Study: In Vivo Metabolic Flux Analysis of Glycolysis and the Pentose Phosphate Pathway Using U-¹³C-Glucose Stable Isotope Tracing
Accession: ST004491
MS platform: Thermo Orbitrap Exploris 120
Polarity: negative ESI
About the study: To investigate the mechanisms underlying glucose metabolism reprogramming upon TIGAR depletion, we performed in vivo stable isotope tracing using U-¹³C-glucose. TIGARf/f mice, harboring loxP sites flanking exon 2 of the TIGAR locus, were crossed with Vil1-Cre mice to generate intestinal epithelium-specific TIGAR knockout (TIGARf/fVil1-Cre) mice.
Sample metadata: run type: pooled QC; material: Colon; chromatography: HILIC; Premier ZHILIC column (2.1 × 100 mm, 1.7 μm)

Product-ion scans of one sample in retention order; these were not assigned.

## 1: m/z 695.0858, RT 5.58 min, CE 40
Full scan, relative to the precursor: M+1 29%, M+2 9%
m/z (Th): 78.959, 96.970, 135.031, 136.035, 150.980, 201.072, 202.079, 203.087, 211.002, 347.040, 348.043
Relative intensity: 999, 403, 169, 39, 36, 252, 556, 547, 48, 604, 606

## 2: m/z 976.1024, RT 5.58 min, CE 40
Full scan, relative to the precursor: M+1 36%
m/z (Th): 78.959, 96.970, 158.926, 201.071, 202.079, 203.087, 282.038, 422.017, 606.074, 606.849
Relative intensity: 266, 74, 131, 403, 999, 925, 48, 33, 316, 33

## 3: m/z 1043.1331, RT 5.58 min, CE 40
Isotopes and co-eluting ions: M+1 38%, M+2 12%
m/z (Th): 78.959, 96.970, 135.031, 150.981, 201.071, 202.079, 203.087, 211.001, 347.040, 347.095, 427.007, 695.085
Relative intensity: 676, 298, 159, 47, 233, 492, 432, 53, 999, 36, 52, 70

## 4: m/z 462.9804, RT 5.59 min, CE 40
m/z (Th): 60.062, 78.959, 135.031, 155.903, 161.122, 164.911, 165.888, 201.072, 202.079, 203.087, 213.909, 237.074, 244.923, 271.918, 285.931, 289.926, 308.918, 313.926, 317.923, 327.940, 383.939, 401.947, 403.958, 421.969
Relative intensity: 47, 375, 218, 101, 33, 31, 45, 488, 999, 975, 72, 31, 36, 86, 37, 458, 31, 39, 32, 87, 49, 40, 382, 249

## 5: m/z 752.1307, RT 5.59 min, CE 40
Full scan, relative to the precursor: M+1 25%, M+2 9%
m/z (Th): 78.959, 96.970, 111.020, 138.982, 158.925, 174.980, 176.936, 201.071, 202.079, 203.087, 217.860, 233.854, 272.958, 275.865, 289.926, 323.029, 351.883, 384.982, 402.995, 428.098, 474.739, 482.921, 483.926, 508.067, 752.133
Relative intensity: 919, 111, 114, 33, 448, 36, 61, 493, 999, 918, 56, 130, 197, 38, 59, 58, 61, 194, 82, 131, 34, 47, 316, 41, 480

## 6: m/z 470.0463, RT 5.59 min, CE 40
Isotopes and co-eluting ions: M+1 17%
m/z (Th): 78.959, 96.970, 138.980, 199.002, 201.071, 202.079, 203.087, 282.039, 300.049
Relative intensity: 999, 945, 53, 156, 291, 521, 484, 47, 833

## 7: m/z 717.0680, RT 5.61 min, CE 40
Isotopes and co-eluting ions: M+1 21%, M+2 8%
m/z (Th): 78.959, 96.970, 130.019, 135.033, 201.072, 202.079, 203.087, 347.041
Relative intensity: 149, 54, 30, 35, 454, 999, 922, 108

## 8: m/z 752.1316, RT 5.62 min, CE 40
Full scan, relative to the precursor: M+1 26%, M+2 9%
m/z (Th): 78.959, 96.970, 158.925, 201.071, 202.079, 203.087, 384.986
Relative intensity: 185, 38, 111, 484, 999, 890, 32

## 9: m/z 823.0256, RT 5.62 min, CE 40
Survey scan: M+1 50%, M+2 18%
m/z (Th): 78.959, 96.970, 201.071, 202.079, 202.103, 203.087
Relative intensity: 48, 40, 399, 999, 35, 811

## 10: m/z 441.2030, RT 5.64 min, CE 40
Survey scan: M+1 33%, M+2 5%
m/z (Th): 78.959, 201.071, 202.079, 203.087, 254.155, 441.203
Relative intensity: 32, 479, 999, 950, 45, 494

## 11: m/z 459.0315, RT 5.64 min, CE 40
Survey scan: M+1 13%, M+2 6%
m/z (Th): 78.959, 96.970, 138.981, 201.072, 202.079, 203.087, 229.012
Relative intensity: 298, 947, 121, 415, 999, 859, 296

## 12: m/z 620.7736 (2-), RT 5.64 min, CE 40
m/z (Th): 178.673, 201.071, 201.093, 202.079, 202.103, 203.087, 293.448, 293.637, 895.630, 910.163, 1225.287
Relative intensity: 31, 487, 33, 999, 40, 948, 31, 33, 33, 36, 34

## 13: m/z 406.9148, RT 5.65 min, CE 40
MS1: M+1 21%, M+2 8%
m/z (Th): 78.959, 96.111, 116.929, 196.896, 201.072, 202.079, 203.087, 240.866, 352.885
Relative intensity: 88, 40, 83, 34, 437, 999, 799, 88, 35

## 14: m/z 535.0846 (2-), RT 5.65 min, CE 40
m/z (Th): 78.959, 201.071, 202.079, 203.050, 203.087, 831.148, 1052.474
Relative intensity: 102, 485, 999, 33, 864, 33, 30

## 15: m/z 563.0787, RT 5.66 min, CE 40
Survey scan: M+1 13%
m/z (Th): 78.959, 87.116, 96.969, 152.995, 201.071, 202.079, 202.103, 203.087, 241.012, 333.059
Relative intensity: 255, 31, 38, 137, 446, 999, 45, 978, 65, 371

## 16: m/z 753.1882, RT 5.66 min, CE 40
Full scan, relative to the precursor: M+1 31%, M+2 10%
m/z (Th): 78.959, 96.960, 146.165, 201.071, 202.079, 202.115, 203.087, 243.029, 462.093
Relative intensity: 66, 92, 30, 447, 999, 33, 992, 38, 143

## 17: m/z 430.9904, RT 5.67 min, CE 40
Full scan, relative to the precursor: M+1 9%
m/z (Th): 78.959, 98.940, 114.934, 201.072, 202.054, 202.079, 203.087, 430.990
Relative intensity: 164, 42, 32, 419, 33, 999, 778, 79

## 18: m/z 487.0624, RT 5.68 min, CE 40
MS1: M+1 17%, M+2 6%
m/z (Th): 78.959, 96.970, 202.079, 203.087, 243.028
Relative intensity: 999, 49, 51, 40, 892

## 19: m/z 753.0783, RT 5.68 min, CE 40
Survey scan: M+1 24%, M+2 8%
m/z (Th): 78.959, 96.970, 201.072, 202.079, 203.087, 243.028, 344.976, 462.093, 509.045
Relative intensity: 999, 47, 182, 419, 378, 638, 253, 42, 430

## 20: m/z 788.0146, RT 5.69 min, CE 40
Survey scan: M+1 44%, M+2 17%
m/z (Th): 54.946, 78.959, 79.100, 201.072, 202.079, 203.087, 216.861, 217.859, 217.883, 232.857, 233.853, 235.870, 250.867, 251.864, 274.866, 275.864, 289.880, 305.875, 307.892, 319.891, 361.902, 378.914, 379.911, 379.973, 439.935, 477.887, 543.980, 771.412
Relative intensity: 31, 111, 32, 407, 928, 815, 50, 418, 43, 36, 326, 47, 81, 247, 117, 999, 99, 71, 44, 234, 47, 121, 961, 53, 40, 37, 300, 33

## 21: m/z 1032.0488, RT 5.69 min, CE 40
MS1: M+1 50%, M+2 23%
m/z (Th): 78.959, 201.071, 202.079, 203.086, 216.860, 217.859, 231.874, 232.855, 233.854, 250.867, 251.863, 274.867, 275.864, 289.881, 305.876, 307.891, 318.895, 319.890, 361.900, 378.916, 379.912, 477.889, 542.984, 543.980, 623.945, 641.956, 690.034
Relative intensity: 74, 394, 694, 765, 47, 327, 33, 35, 289, 83, 324, 104, 999, 113, 119, 54, 43, 361, 82, 101, 743, 59, 55, 727, 51, 101, 53

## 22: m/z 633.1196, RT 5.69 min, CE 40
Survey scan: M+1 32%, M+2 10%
m/z (Th): 56.906, 68.921, 78.959, 80.884, 91.043, 96.970, 118.868, 201.071, 202.079, 203.086, 225.017, 235.083, 243.028, 322.792, 389.086
Relative intensity: 35, 33, 748, 32, 35, 97, 32, 551, 999, 974, 297, 33, 103, 40, 853

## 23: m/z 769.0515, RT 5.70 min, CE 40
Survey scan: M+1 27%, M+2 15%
m/z (Th): 78.959, 96.970, 197.001, 201.071, 202.079, 203.086, 243.028, 360.951, 383.104, 429.074, 525.017
Relative intensity: 899, 54, 31, 460, 999, 850, 995, 73, 31, 32, 243

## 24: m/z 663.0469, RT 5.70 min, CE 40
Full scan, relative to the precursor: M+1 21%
m/z (Th): 78.959, 96.970, 111.020, 158.926, 201.072, 202.079, 203.087, 272.958, 305.016, 359.190, 384.986, 402.994, 663.048
Relative intensity: 530, 71, 168, 482, 458, 999, 937, 80, 44, 35, 97, 377, 104

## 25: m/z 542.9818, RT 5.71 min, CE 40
m/z (Th): 78.959, 93.988, 96.970, 138.980, 199.002, 201.072, 202.079, 203.087, 275.865, 300.050, 319.891, 331.978, 379.908, 388.408
Relative intensity: 211, 31, 359, 37, 75, 367, 999, 816, 63, 137, 45, 33, 72, 33

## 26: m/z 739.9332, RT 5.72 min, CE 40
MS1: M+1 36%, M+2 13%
m/z (Th): 78.959, 201.072, 202.079, 203.087, 217.861, 233.854, 275.864, 304.033, 379.914, 380.970, 530.004
Relative intensity: 33, 372, 999, 862, 30, 47, 33, 33, 79, 33, 129

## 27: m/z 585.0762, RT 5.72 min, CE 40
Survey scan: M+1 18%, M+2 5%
m/z (Th): 78.959, 96.970, 110.036, 158.925, 201.071, 202.079, 203.087, 229.999, 304.034, 428.027, 473.084, 585.078
Relative intensity: 648, 999, 35, 49, 60, 147, 130, 89, 54, 170, 280, 78

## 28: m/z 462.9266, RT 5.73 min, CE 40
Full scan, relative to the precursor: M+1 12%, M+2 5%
m/z (Th): 78.959, 96.970, 134.048, 148.032, 158.926, 201.071, 202.079, 203.087, 236.903, 269.287, 328.931, 346.940, 364.951, 462.927
Relative intensity: 746, 151, 54, 40, 64, 515, 999, 808, 68, 35, 61, 127, 952, 81

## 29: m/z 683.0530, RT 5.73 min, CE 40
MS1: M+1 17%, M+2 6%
m/z (Th): 78.959, 83.869, 96.970, 99.915, 194.948, 201.071, 202.079, 203.086, 220.090, 428.028, 473.082, 585.075, 658.676
Relative intensity: 370, 33, 492, 38, 37, 453, 999, 954, 32, 62, 180, 340, 39

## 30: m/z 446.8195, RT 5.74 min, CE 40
m/z (Th): 78.959, 167.204, 174.832, 201.071, 202.079, 203.087, 232.856, 250.867, 294.811, 312.823, 330.833, 348.844, 433.466
Relative intensity: 107, 31, 30, 429, 952, 885, 489, 999, 209, 506, 393, 322, 31

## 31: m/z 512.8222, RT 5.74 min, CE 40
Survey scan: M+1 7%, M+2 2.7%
m/z (Th): 87.121, 201.071, 202.079, 203.087, 236.903, 280.848, 282.686, 298.858, 316.869, 405.239, 414.846, 495.077
Relative intensity: 34, 468, 999, 919, 76, 209, 31, 278, 249, 33, 129, 31

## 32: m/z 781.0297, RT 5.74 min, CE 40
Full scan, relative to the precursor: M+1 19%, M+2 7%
m/z (Th): 78.959, 96.970, 201.072, 202.079, 203.087, 486.125, 585.073
Relative intensity: 108, 142, 470, 999, 870, 34, 125

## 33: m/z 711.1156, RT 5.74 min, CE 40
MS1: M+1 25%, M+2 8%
m/z (Th): 78.959, 96.970, 201.072, 202.079, 203.052, 203.087, 290.089, 322.044, 388.063, 411.801, 646.101, 691.650
Relative intensity: 209, 144, 455, 999, 33, 943, 66, 223, 34, 39, 36, 30

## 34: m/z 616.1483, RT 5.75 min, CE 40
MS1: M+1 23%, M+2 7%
m/z (Th): 78.959, 96.970, 201.072, 202.079, 203.087, 322.045, 323.048, 324.049, 325.053
Relative intensity: 363, 185, 388, 999, 786, 261, 75, 44, 59

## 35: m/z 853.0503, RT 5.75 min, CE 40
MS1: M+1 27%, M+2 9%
m/z (Th): 78.959, 134.047, 158.925, 201.072, 202.079, 203.087, 272.956, 328.045, 408.012, 426.022
Relative intensity: 802, 274, 468, 86, 230, 200, 72, 95, 71, 999

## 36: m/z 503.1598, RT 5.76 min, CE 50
m/z (Th): 78.959, 104.948, 201.072, 202.079, 203.087, 262.032
Relative intensity: 34, 37, 478, 999, 963, 32

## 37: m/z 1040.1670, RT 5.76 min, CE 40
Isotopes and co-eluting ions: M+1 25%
m/z (Th): 78.959, 96.969, 128.162, 134.048, 158.925, 201.071, 202.079, 203.086, 241.305, 370.056, 426.022
Relative intensity: 236, 36, 33, 31, 71, 513, 999, 968, 31, 92, 131

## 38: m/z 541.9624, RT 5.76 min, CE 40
m/z (Th): 78.959, 201.072, 202.058, 202.079, 202.103, 203.086, 217.860, 233.853, 251.865, 275.865, 332.886, 350.898, 368.909, 482.940, 500.951
Relative intensity: 117, 421, 31, 999, 43, 873, 86, 308, 84, 37, 42, 120, 40, 525, 118

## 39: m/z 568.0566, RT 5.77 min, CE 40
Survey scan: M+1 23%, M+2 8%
m/z (Th): 78.959, 80.963, 96.970, 98.974, 111.020, 138.980, 158.925, 201.071, 202.079, 203.087, 211.002, 244.022, 272.958, 323.029, 324.032, 325.034, 326.038, 568.057
Relative intensity: 999, 66, 406, 34, 68, 51, 182, 241, 433, 372, 32, 47, 36, 308, 139, 111, 129, 250

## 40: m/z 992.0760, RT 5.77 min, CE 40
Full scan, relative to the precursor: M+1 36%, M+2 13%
m/z (Th): 78.959, 96.970, 111.020, 138.980, 150.980, 158.926, 201.071, 202.079, 203.087, 211.002, 241.012, 272.958, 280.022, 320.979, 323.029, 384.985, 402.995, 565.047
Relative intensity: 999, 382, 111, 37, 39, 173, 272, 589, 559, 69, 118, 73, 37, 43, 571, 71, 51, 925
